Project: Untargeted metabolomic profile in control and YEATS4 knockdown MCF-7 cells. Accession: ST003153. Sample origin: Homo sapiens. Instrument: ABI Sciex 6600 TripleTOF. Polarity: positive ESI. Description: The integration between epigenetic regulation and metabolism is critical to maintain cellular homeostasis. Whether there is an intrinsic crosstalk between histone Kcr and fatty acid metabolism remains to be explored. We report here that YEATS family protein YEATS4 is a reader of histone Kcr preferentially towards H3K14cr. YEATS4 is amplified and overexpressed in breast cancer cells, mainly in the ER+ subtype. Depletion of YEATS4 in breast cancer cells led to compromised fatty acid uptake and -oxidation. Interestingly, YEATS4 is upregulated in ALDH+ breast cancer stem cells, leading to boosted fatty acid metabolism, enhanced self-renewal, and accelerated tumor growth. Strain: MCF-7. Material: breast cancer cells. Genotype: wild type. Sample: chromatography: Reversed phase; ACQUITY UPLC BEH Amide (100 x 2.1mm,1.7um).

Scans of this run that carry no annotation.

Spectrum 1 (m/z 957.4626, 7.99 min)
166.1374:400 308.1063:400 530.0015:400 550.1553:400 618.7740:400 712.1198:400 845.3674:599 846.4178:400 860.4631:400 887.9744:400 888.8331:799 896.9212:400 913.4365:799 914.4477:400 915.3787:400 951.7993:599 952.1375:400 957.4572:999

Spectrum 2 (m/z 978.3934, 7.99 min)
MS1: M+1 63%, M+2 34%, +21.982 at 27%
150.0638:26 168.0704:26 184.0853:39 204.0944:52 248.0957:26 356.1247:26 366.1638:26 367.1568:26 384.1637:26 415.1557:77 433.1870:26 451.1835:101 528.2235:309 731.2950:26 758.0088:26 796.4059:26 816.3355:74 978.3915:999

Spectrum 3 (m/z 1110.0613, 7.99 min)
184.0796:7 394.3701:7 670.3971:7 800.9217:7 851.5364:7 913.0033:7 976.2827:7 976.6691:7 978.4180:18 978.7916:7 1097.6241:7 1100.5454:7 1102.4624:7 1106.5820:11 1106.8718:11 1107.0496:11 1107.7604:14 1110.0490:999

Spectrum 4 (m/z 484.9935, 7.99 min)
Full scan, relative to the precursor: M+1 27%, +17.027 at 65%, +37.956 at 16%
47.0724:333 84.0883:333 97.0341:999 119.8751:333 130.0549:333 136.0640:333 139.9120:666 140.8545:333 184.0834:333 197.0134:333 227.0755:333 241.1806:333 329.6583:333 352.2394:333 355.0858:333 356.0903:333 370.2737:333 396.3569:333

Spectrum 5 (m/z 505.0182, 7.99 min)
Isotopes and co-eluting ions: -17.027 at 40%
60.0458:250 70.0656:250 78.0770:250 81.0389:250 86.0963:500 112.0400:250 136.0640:749 147.1190:250 184.0796:749 199.8483:250 219.1077:250 230.0735:250 247.1072:500 262.1373:250 292.6769:250 310.1794:500 428.0106:500 485.3111:999

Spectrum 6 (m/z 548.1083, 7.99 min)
70.0667:250 70.8808:250 96.1212:250 136.0623:500 162.0437:250 165.1534:250 177.0006:250 184.0853:749 185.0457:250 194.8691:250 199.1833:250 413.0737:500 428.0426:500 432.0148:500 437.1741:500 450.0349:999 530.0079:500 530.9985:500

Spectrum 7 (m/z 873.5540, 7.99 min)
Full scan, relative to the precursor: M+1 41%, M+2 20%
116.0819:62 181.8611:31 183.1598:62 184.0853:31 190.8390:31 191.8070:31 210.2069:31 213.0897:31 223.2166:31 227.1348:31 243.1532:31 243.7760:31 248.1400:62 267.7532:31 745.4628:62 803.6166:62 867.4607:62 873.5477:999

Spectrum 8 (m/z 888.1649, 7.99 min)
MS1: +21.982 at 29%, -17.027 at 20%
84.0522:144 142.1870:72 174.9052:72 184.0739:72 185.0801:72 186.0871:72 204.0804:72 204.8661:72 209.0776:72 216.1037:72 253.0164:72 278.2297:72 308.1013:530 632.1721:144 712.1310:999 873.5518:654 873.8218:572 874.1501:216

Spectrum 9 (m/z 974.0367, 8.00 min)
200.1066:39 332.7171:39 652.0179:39 708.7335:77 709.0853:58 738.0718:58 755.7431:96 756.0909:112 756.4078:58 785.1072:77 785.4459:58 785.7650:77 971.6555:252 971.7957:364 971.9227:347 972.0454:96 972.1900:58 974.0401:999

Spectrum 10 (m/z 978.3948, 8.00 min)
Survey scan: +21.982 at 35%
204.0924:152 326.2936:76 415.1614:76 451.1865:76 528.2138:352 785.7690:76 816.3315:152 863.0828:76 969.5101:76 971.6774:76 971.8000:114 974.0357:152 974.1716:559 974.2813:500 974.4217:859 974.5402:321 974.6805:114 978.3915:999

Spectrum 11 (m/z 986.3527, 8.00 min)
258.0012:67 267.9717:67 283.1411:67 307.7758:67 331.1143:67 333.1992:67 366.1558:67 414.4573:67 426.3839:67 437.5327:67 446.1675:67 888.3430:134 973.9129:134 974.2901:200 974.4129:200 974.5270:200 978.4047:200 986.3643:999

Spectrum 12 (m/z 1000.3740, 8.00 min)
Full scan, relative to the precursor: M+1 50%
258.1502:400 315.2193:400 539.4943:400 732.6182:400 894.1959:400 902.1943:400 937.7559:400 961.7236:400 973.8865:400 974.0225:400 974.1585:400 974.2901:600 974.4173:800 974.5226:400 986.2363:400 986.3467:999 987.0221:400 989.4962:400
